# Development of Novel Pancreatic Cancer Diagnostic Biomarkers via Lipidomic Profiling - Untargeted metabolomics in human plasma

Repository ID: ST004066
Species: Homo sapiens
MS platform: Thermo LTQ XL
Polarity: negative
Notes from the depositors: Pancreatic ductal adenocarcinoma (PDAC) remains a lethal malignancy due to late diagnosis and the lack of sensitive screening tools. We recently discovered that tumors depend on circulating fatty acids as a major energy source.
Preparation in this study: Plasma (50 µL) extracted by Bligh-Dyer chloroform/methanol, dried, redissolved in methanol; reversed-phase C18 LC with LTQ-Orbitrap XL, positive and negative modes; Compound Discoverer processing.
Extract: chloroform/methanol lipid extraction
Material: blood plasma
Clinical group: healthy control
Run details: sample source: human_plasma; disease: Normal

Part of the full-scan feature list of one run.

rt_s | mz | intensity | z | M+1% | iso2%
23 | 157.0 | 5.2e4 | - | - | -
27 | 384.9 | 5.4e4 | - | - | -
32 | 91.0 | 4.4e5 | - | - | -
47 | 384.9 | 5.5e4 | - | - | -
48 | 306.9 | 5.0e4 | - | - | -
54 | 173.1 | 8.0e4 | - | - | -
58 | 91.0 | 4.6e5 | - | - | -
58 | 89.0 | 6.0e4 | - | - | -
67 | 162.8 | 5.5e5 | - | - | -
67 | 197.8 | 2.9e5 | - | - | -
68 | 160.8 | 5.9e5 | - | - | -
70 | 94.9 | 1.4e6 | - | - | -
70 | 150.9 | 1.3e6 | - | - | -
70 | 152.9 | 1.3e6 | - | - | -
70 | 268.8 | 9.4e5 | - | - | -
70 | 210.8 | 7.5e5 | - | - | -
70 | 270.8 | 6.2e5 | - | - | -
70 | 208.8 | 5.9e5 | - | - | -
70 | 266.8 | 5.7e5 | - | - | -
70 | 154.9 | 4.3e5 | - | - | -
70 | 173.0 | 4.0e5 | - | - | -
70 | 212.8 | 3.5e5 | - | - | -
70 | 92.9 | 1.2e6 | - | - | -
71 | 215.0 | 3.7e6 | - | - | -
71 | 217.0 | 1.2e6 | - | - | -
73 | 220.9 | 3.1e5 | - | - | -
73 | 218.9 | 3.4e5 | - | - | -
74 | 269.0 | 4.1e5 | - | - | -
75 | 179.1 | 1.6e6 | - | - | -
75 | 209.1 | 3.7e5 | - | - | -
75 | 103.0 | 1.8e6 | - | - | -
75 | 105.0 | 5.7e5 | - | - | -
76 | 225.1 | 1.4e6 | - | - | -
76 | 170.9 | 4.8e5 | - | - | -
76 | 228.9 | 3.9e5 | - | - | -
77 | 296.9 | 2.1e5 | - | - | -
80 | 113.0 | 2.9e6 | - | - | -
80 | 181.0 | 5.3e5 | - | - | -
80 | 238.9 | 4.7e5 | - | - | -
80 | 157.0 | 4.0e5 | - | - | -
80 | 249.0 | 3.8e5 | - | - | -
80 | 306.9 | 2.2e5 | - | - | -
84 | 147.0 | 3.8e5 | - | - | -
84 | 420.2 | 2.9e5 | - | - | -
84 | 89.0 | 4.8e5 | - | - | -
84 | 173.0 | 2.2e5 | - | - | -
85 | 167.0 | 3.5e5 | - | - | -
86 | 152.9 | 4.6e5 | - | - | -
86 | 210.8 | 2.8e5 | - | - | -
86 | 266.8 | 2.1e5 | - | - | -
86 | 270.8 | 1.9e5 | - | - | -
87 | 150.9 | 4.8e5 | - | - | -
87 | 108.9 | 1.7e5 | - | - | -
88 | 367.2 | 5.4e5 | - | - | -
89 | 129.1 | 6.3e5 | - | - | -
89 | 91.0 | 7.7e5 | - | - | -
89 | 197.8 | 6.0e5 | - | - | -
89 | 154.9 | 1.6e5 | - | - | -
91 | 199.8 | 2.9e5 | - | - | -
95 | 160.8 | 1.0e6 | - | - | -
95 | 162.8 | 9.5e5 | - | - | -
95 | 195.8 | 4.3e5 | - | - | -
95 | 164.8 | 3.2e5 | - | - | -
95 | 369.2 | 2.9e5 | - | - | -
115 | 374.2 | 4.8e5 | - | - | -
116 | 420.2 | 4.1e6 | 1 | 24 | -
116 | 410.2 | 3.5e6 | 1 | 23 | -
116 | 412.2 | 1.1e6 | 1 | 23 | -
116 | 344.0 | 2.5e5 | - | - | -
117 | 239.1 | 1.7e5 | - | - | -
122 | 154.9 | 1.1e5 | - | - | -
128 | 219.8 | 1.8e5 | - | - | -
133 | 293.2 | 9.0e5 | 1 | 15 | -
133 | 191.1 | 4.2e5 | - | - | -
133 | 329.2 | 3.1e5 | - | - | -
135 | 221.8 | 1.3e5 | - | - | -
137 | 257.8 | 1.9e5 | - | - | -
139 | 255.8 | 1.8e5 | - | - | -
148 | 91.0 | 7.2e5 | - | - | -
148 | 160.9 | 1.2e5 | - | - | -
148 | 169.0 | 8.9e4 | - | - | -
148 | 119.9 | 7.5e4 | - | - | -
151 | 91.0 | 8.3e5 | - | - | -
151 | 103.0 | 6.7e5 | - | - | -
151 | 175.0 | 2.8e5 | - | - | -
151 | 105.0 | 2.3e5 | - | - | -
151 | 164.9 | 2.1e5 | - | - | -
151 | 170.9 | 1.9e5 | - | - | -
151 | 213.0 | 1.8e5 | - | - | -
151 | 141.0 | 1.3e5 | - | - | -
151 | 242.9 | 1.1e5 | - | - | -
151 | 228.9 | 1.0e5 | - | - | -
151 | 232.9 | 9.9e4 | - | - | -
151 | 173.0 | 9.5e4 | - | - | -
151 | 89.0 | 9.2e4 | - | - | -
151 | 97.0 | 8.6e4 | - | - | -
159 | 267.1 | 1.2e5 | - | - | -
161 | 91.0 | 6.2e5 | - | - | -
161 | 159.0 | 7.2e4 | - | - | -
162 | 238.9 | 1.5e5 | - | - | -
168 | 155.0 | 4.8e4 | - | - | -
170 | 265.1 | 1.5e5 | - | - | -
172 | 297.2 | 5.6e4 | - | - | -
173 | 233.2 | 2.9e5 | - | - | -
173 | 119.9 | 5.1e4 | - | - | -
174 | 113.0 | 1.3e6 | - | - | -
174 | 253.1 | 5.3e4 | - | - | -
181 | 173.1 | 5.9e4 | - | - | -
186 | 311.2 | 2.3e5 | - | - | -
186 | 239.1 | 1.9e5 | - | - | -
186 | 321.2 | 1.1e5 | - | - | -
187 | 306.9 | 5.7e4 | - | - | -
198 | 391.3 | 6.1e6 | 1 | 25 | 3
198 | 427.3 | 1.2e6 | 1 | 24 | 30
198 | 459.3 | 3.6e5 | 1 | 23 | -
198 | 91.0 | 2.8e5 | - | - | -
198 | 449.3 | 2.4e5 | - | - | -
198 | 454.3 | 9.7e4 | - | - | -
202 | 325.2 | 3.5e5 | 1 | 19 | -
202 | 293.2 | 1.8e5 | - | - | -
202 | 241.2 | 7.6e4 | - | - | -
202 | 164.9 | 6.0e4 | - | - | -
202 | 159.0 | 5.9e4 | - | - | -
205 | 250.1 | 1.4e6 | 1 | 15 | -
207 | 249.0 | 2.3e5 | - | - | -
207 | 170.9 | 1.2e5 | - | - | -
207 | 238.9 | 1.1e5 | - | - | -
207 | 242.9 | 8.9e4 | - | - | -
207 | 249.1 | 8.5e4 | - | - | -
207 | 306.9 | 6.6e4 | - | - | -
209 | 181.0 | 2.7e5 | - | - | -
209 | 105.0 | 1.1e5 | - | - | -
209 | 316.9 | 7.9e4 | - | - | -
209 | 159.0 | 5.2e4 | - | - | -
211 | 323.2 | 5.1e5 | 1 | 9 | -
211 | 313.1 | 2.3e5 | - | - | -
211 | 277.2 | 1.4e5 | - | - | -
211 | 315.1 | 8.4e4 | - | - | -
213 | 339.2 | 3.1e5 | - | - | -
213 | 297.2 | 7.2e4 | - | - | -
215 | 340.2 | 4.9e4 | - | - | -
215 | 130.0 | 4.2e4 | - | - | -
215 | 306.9 | 4.0e4 | - | - | -
219 | 243.2 | 8.1e4 | - | - | -
219 | 257.2 | 7.7e4 | - | - | -
219 | 159.0 | 3.8e4 | - | - | -
222 | 512.3 | 3.9e5 | 1 | 24 | -
222 | 586.3 | 1.7e5 | 1 | 34 | -
222 | 502.3 | 5.1e4 | - | - | -
224 | 145.1 | 3.5e4 | - | - | -
225 | 562.3 | 9.4e4 | - | - | -
226 | 316.9 | 4.5e4 | - | - | -
228 | 473.3 | 8.7e5 | 1 | 29 | -
228 | 271.2 | 8.3e4 | - | - | -
230 | 538.3 | 6.4e5 | 1 | 26 | -
230 | 378.2 | 1.7e5 | - | - | -
230 | 528.3 | 6.4e4 | - | - | -
230 | 606.3 | 4.8e4 | - | - | -
232 | 243.2 | 4.8e4 | - | - | -
234 | 187.1 | 4.9e4 | - | - | -
235 | 285.2 | 8.9e4 | - | - | -
235 | 173.1 | 8.8e4 | - | - | -
235 | 249.1 | 1.5e5 | - | - | -
235 | 169.0 | 5.9e4 | - | - | -
236 | 612.3 | 2.6e5 | 1 | 30 | -
238 | 524.3 | 4.1e5 | 1 | 28 | 28
238 | 588.3 | 4.0e5 | 1 | 28 | -
239 | 500.3 | 2.4e5 | 1 | 24 | -
240 | 387.2 | 5.7e4 | - | - | -
240 | 295.2 | 5.2e4 | - | - | -
241 | 564.3 | 1.7e6 | 1 | 30 | 5
241 | 554.3 | 9.7e4 | - | - | -
241 | 632.3 | 5.8e4 | - | - | -
242 | 476.3 | 5.4e5 | 1 | 25 | -
243 | 346.2 | 8.1e4 | - | - | -
245 | 379.2 | 3.9e5 | 1 | 16 | -
245 | 530.3 | 1.2e5 | - | - | -
246 | 333.2 | 9.9e4 | - | - | -
246 | 608.3 | 8.5e4 | - | - | -
246 | 369.2 | 4.1e4 | - | - | -
247 | 257.2 | 4.4e4 | - | - | -
248 | 181.0 | 7.6e4 | - | - | -
248 | 249.0 | 5.7e4 | - | - | -
248 | 145.1 | 3.7e4 | - | - | -
248 | 187.1 | 3.6e4 | - | - | -
249 | 590.3 | 1.3e5 | - | - | -
250 | 566.3 | 1.2e5 | - | - | -
251 | 541.3 | 1.0e6 | 1 | 17 | -
252 | 480.3 | 4.8e4 | - | - | -
252 | 103.0 | 5.9e4 | - | - | -
253 | 540.3 | 3.7e6 | - | - | -
254 | 452.3 | 4.0e5 | 1 | 21 | -
254 | 532.3 | 3.6e4 | - | - | -
254 | 155.0 | 3.0e4 | - | - | -
256 | 339.2 | 2.9e5 | 1 | 27 | -
258 | 566.3 | 1.5e6 | 1 | 29 | 5
258 | 297.2 | 9.2e4 | - | - | -
258 | 556.3 | 8.1e4 | - | - | -
258 | 478.3 | 1.9e5 | - | - | -
259 | 634.3 | 7.2e4 | - | - | -
260 | 301.2 | 2.3e5 | - | - | -
260 | 313.3 | 7.7e4 | - | - | -
262 | 271.2 | 6.9e5 | 1 | 17 | -
263 | 277.2 | 8.9e4 | - | - | -
264 | 524.3 | 1.9e5 | 1 | 29 | -
265 | 436.3 | 1.5e5 | - | - | -
265 | 465.3 | 1.0e5 | - | - | -
267 | 187.1 | 4.3e4 | - | - | -
267 | 554.3 | 2.0e5 | 1 | 27 | -
267 | 297.2 | 5.6e4 | - | - | -
267 | 145.1 | 3.7e4 | - | - | -
268 | 360.3 | 5.3e4 | - | - | -
269 | 238.9 | 4.1e4 | - | - | -
269 | 175.0 | 3.9e4 | - | - | -
269 | 113.0 | 8.1e5 | - | - | -
269 | 181.0 | 1.8e5 | - | - | -
269 | 249.0 | 1.6e5 | - | - | -
269 | 103.0 | 1.2e5 | - | - | -
269 | 316.9 | 6.2e4 | - | - | -
270 | 526.3 | 1.0e5 | - | - | -
271 | 479.4 | 1.0e5 | - | - | -
271 | 91.0 | 5.8e4 | - | - | -
272 | 327.2 | 1.7e6 | 1 | 24 | -
272 | 363.2 | 1.6e5 | - | - | -
272 | 395.2 | 1.5e5 | - | - | -
272 | 283.2 | 9.6e4 | - | - | -
272 | 735.6 | 6.4e4 | - | - | -
273 | 669.6 | 7.3e4 | - | - | -
273 | 745.6 | 4.7e4 | - | - | -
275 | 509.3 | 7.6e4 | - | - | -
275 | 303.2 | 2.9e5 | 1 | 21 | -
276 | 659.5 | 1.0e5 | - | - | -
278 | 465.3 | 3.8e5 | 1 | 28 | -
278 | 313.3 | 1.5e5 | - | - | -
278 | 493.4 | 7.1e4 | - | - | -
278 | 285.2 | 5.7e4 | - | - | -
279 | 279.2 | 1.1e6 | 1 | 20 | -
279 | 299.3 | 1.7e5 | - | - | -
279 | 341.3 | 1.7e5 | - | - | -
279 | 327.3 | 1.5e5 | - | - | -
279 | 355.3 | 1.1e5 | - | - | -
279 | 445.3 | 6.3e4 | - | - | -
279 | 363.2 | 2.5e5 | - | - | -
279 | 325.2 | 1.4e5 | - | - | -
281 | 568.4 | 1.9e6 | 1 | 29 | 5
281 | 480.3 | 4.9e5 | 1 | 25 | -
281 | 329.2 | 1.1e5 | - | - | -
282 | 744.4 | 1.1e5 | 1 | 54 | -
283 | 636.3 | 7.5e4 | - | - | -
283 | 558.3 | 7.4e4 | - | - | -
283 | 250.1 | 4.8e4 | - | - | -
284 | 213.0 | 4.3e4 | - | - | -
284 | 169.0 | 4.1e4 | - | - | -
285 | 145.1 | 3.9e4 | - | - | -
285 | 159.1 | 3.7e4 | - | - | -
286 | 173.1 | 9.6e4 | - | - | -
286 | 201.1 | 3.7e4 | - | - | -
286 | 229.2 | 3.4e4 | - | - | -
288 | 329.2 | 4.6e4 | - | - | -
289 | 103.0 | 1.1e5 | - | - | -
289 | 187.1 | 4.8e4 | - | - | -
289 | 479.3 | 1.3e5 | - | - | -
290 | 299.3 | 1.7e5 | - | - | -
291 | 238.9 | 4.2e4 | - | - | -
293 | 464.3 | 9.9e4 | - | - | -
293 | 507.4 | 6.1e4 | - | - | -
294 | 113.0 | 1.3e6 | - | - | -
294 | 255.2 | 3.9e5 | 1 | 17 | -
294 | 249.0 | 3.3e5 | - | - | -
294 | 181.0 | 3.1e5 | - | - | -
294 | 327.3 | 2.1e5 | - | - | -
294 | 355.3 | 1.6e5 | - | - | -
294 | 341.3 | 1.6e5 | - | - | -
294 | 316.9 | 1.6e5 | - | - | -
294 | 301.2 | 9.8e4 | - | - | -
294 | 441.2 | 8.4e4 | - | - | -
294 | 521.4 | 6.4e4 | - | - | -
298 | 473.3 | 4.5e5 | 1 | 28 | -
298 | 493.3 | 2.6e5 | 1 | 27 | -
298 | 317.2 | 1.6e5 | - | - | -
299 | 331.3 | 9.5e4 | - | - | -
299 | 281.2 | 1.1e6 | 1 | 18 | -
299 | 383.4 | 6.6e4 | - | - | -
299 | 507.3 | 6.1e4 | - | - | -
299 | 344.0 | 6.0e4 | - | - | -
300 | 369.3 | 1.2e5 | - | - | -
300 | 297.2 | 7.7e4 | - | - | -
300 | 397.4 | 6.5e4 | - | - | -
302 | 334.3 | 1.4e5 | - | - | -
302 | 393.3 | 3.5e5 | 1 | 23 | -
302 | 395.3 | 1.1e5 | - | - | -
303 | 229.2 | 4.5e4 | - | - | -
304 | 187.1 | 7.1e4 | - | - | -
304 | 293.2 | 3.8e4 | - | - | -
304 | 173.1 | 1.3e5 | - | - | -
304 | 201.1 | 5.4e4 | - | - | -
304 | 159.1 | 4.4e4 | - | - | -
305 | 145.1 | 4.8e4 | - | - | -
308 | 377.3 | 1.3e5 | - | - | -
308 | 103.0 | 9.9e4 | - | - | -
308 | 130.0 | 4.4e4 | - | - | -
308 | 387.3 | 6.2e4 | - | - | -
308 | 170.9 | 4.1e4 | - | - | -
309 | 564.3 | 7.5e5 | 1 | 38 | 7
309 | 346.2 | 7.2e5 | 1 | 18 | -
309 | 238.9 | 6.4e4 | - | - | -
309 | 828.5 | 4.3e4 | - | - | -
311 | 465.3 | 4.1e4 | - | - | -
313 | 409.3 | 3.4e4 | - | - | -
314 | 857.5 | 5.2e4 | - | - | -
315 | 411.4 | 3.3e4 | - | - | -
317 | 833.5 | 4.6e4 | - | - | -
317 | 243.2 | 2.8e4 | - | - | -
319 | 658.5 | 5.3e4 | - | - | -
319 | 648.4 | 3.5e4 | - | - | -
320 | 257.2 | 3.0e4 | - | - | -
321 | 187.1 | 5.8e4 | - | - | -
321 | 229.2 | 4.1e4 | - | - | -
321 | 215.2 | 3.5e4 | - | - | -
321 | 271.2 | 2.8e4 | - | - | -
321 | 159.1 | 3.7e4 | - | - | -
321 | 250.1 | 3.4e4 | - | - | -
324 | 491.3 | 7.3e4 | - | - | -
324 | 527.3 | 3.6e4 | - | - | -
327 | 319.2 | 4.9e4 | - | - | -
329 | 283.3 | 3.6e5 | 1 | 20 | -
329 | 329.3 | 8.5e4 | - | - | -
329 | 370.3 | 8.5e4 | - | - | -
329 | 383.4 | 6.8e4 | - | - | -
329 | 367.2 | 7.7e4 | - | - | -
331 | 372.3 | 1.8e5 | - | - | -
331 | 369.3 | 6.6e4 | - | - | -
331 | 397.4 | 6.3e4 | - | - | -
331 | 341.3 | 3.7e4 | - | - | -
331 | 353.3 | 9.2e4 | - | - | -
331 | 411.4 | 5.6e4 | - | - | -
331 | 293.2 | 5.4e4 | - | - | -
331 | 257.2 | 4.5e4 | - | - | -
331 | 299.3 | 3.8e4 | - | - | -
332 | 187.1 | 5.1e4 | - | - | -
332 | 229.2 | 4.7e4 | - | - | -
332 | 243.2 | 4.2e4 | - | - | -
332 | 173.1 | 7.7e4 | - | - | -
332 | 201.1 | 4.6e4 | - | - | -
333 | 139.0 | 7.4e4 | - | - | -
334 | 117.0 | 4.3e4 | - | - | -
334 | 835.5 | 3.1e4 | - | - | -
336 | 419.3 | 3.0e4 | - | - | -
337 | 405.3 | 4.0e4 | - | - | -
337 | 433.3 | 2.5e4 | - | - | -
337 | 886.5 | 1.5e5 | 1 | 29 | -
338 | 115.2 | 4.6e4 | - | - | -
338 | 169.0 | 4.4e4 | - | - | -
338 | 165.0 | 4.0e4 | - | - | -
338 | 145.8 | 4.0e4 | - | - | -
338 | 115.2 | 3.5e4 | - | - | -
338 | 77.1 | 3.0e4 | - | - | -
338 | 93.3 | 2.7e4 | - | - | -
339 | 885.5 | 3.0e5 | - | - | -
339 | 344.0 | 7.3e4 | - | - | -
339 | 115.2 | 2.8e4 | - | - | -
339 | 605.4 | 7.3e4 | 1 | 46 | -
339 | 641.4 | 6.8e4 | - | - | -
343 | 861.5 | 6.3e4 | 1 | 48 | -
343 | 717.5 | 2.6e4 | - | - | -
343 | 187.1 | 2.6e4 | - | - | -
346 | 115.2 | 3.0e4 | - | - | -
346 | 187.1 | 2.8e4 | - | - | -
348 | 411.4 | 1.8e4 | - | - | -
349 | 213.0 | 5.1e4 | - | - | -
349 | 91.0 | 3.8e4 | - | - | -
353 | 383.4 | 2.5e4 | - | - | -
354 | 187.1 | 3.5e4 | - | - | -
356 | 215.2 | 2.3e4 | - | - | -
357 | 201.1 | 2.9e4 | - | - | -
357 | 355.3 | 2.3e4 | - | - | -
358 | 243.2 | 2.3e4 | - | - | -
358 | 271.2 | 2.2e4 | - | - | -
358 | 257.2 | 2.1e4 | - | - | -
358 | 293.2 | 3.0e4 | - | - | -
359 | 381.3 | 2.7e4 | - | - | -
360 | 145.1 | 2.7e4 | - | - | -
360 | 285.2 | 1.8e4 | - | - | -
360 | 229.2 | 2.7e4 | - | - | -
360 | 446.4 | 2.6e4 | - | - | -
363 | 130.0 | 3.6e4 | - | - | -
363 | 238.9 | 2.5e4 | - | - | -
363 | 181.0 | 1.1e5 | - | - | -
363 | 249.0 | 1.0e5 | - | - | -
363 | 103.0 | 5.3e4 | - | - | -
363 | 316.9 | 4.5e4 | - | - | -
363 | 159.1 | 2.5e4 | - | - | -
363 | 157.0 | 2.1e4 | - | - | -
367 | 729.6 | 3.2e4 | - | - | -
369 | 699.6 | 2.3e4 | - | - | -
370 | 709.6 | 2.1e4 | - | - | -
372 | 719.5 | 2.6e5 | 1 | 39 | 9
372 | 787.5 | 2.1e4 | - | - | -
374 | 131.1 | 1.8e4 | - | - | -
375 | 653.6 | 7.1e4 | 1 | 38 | -
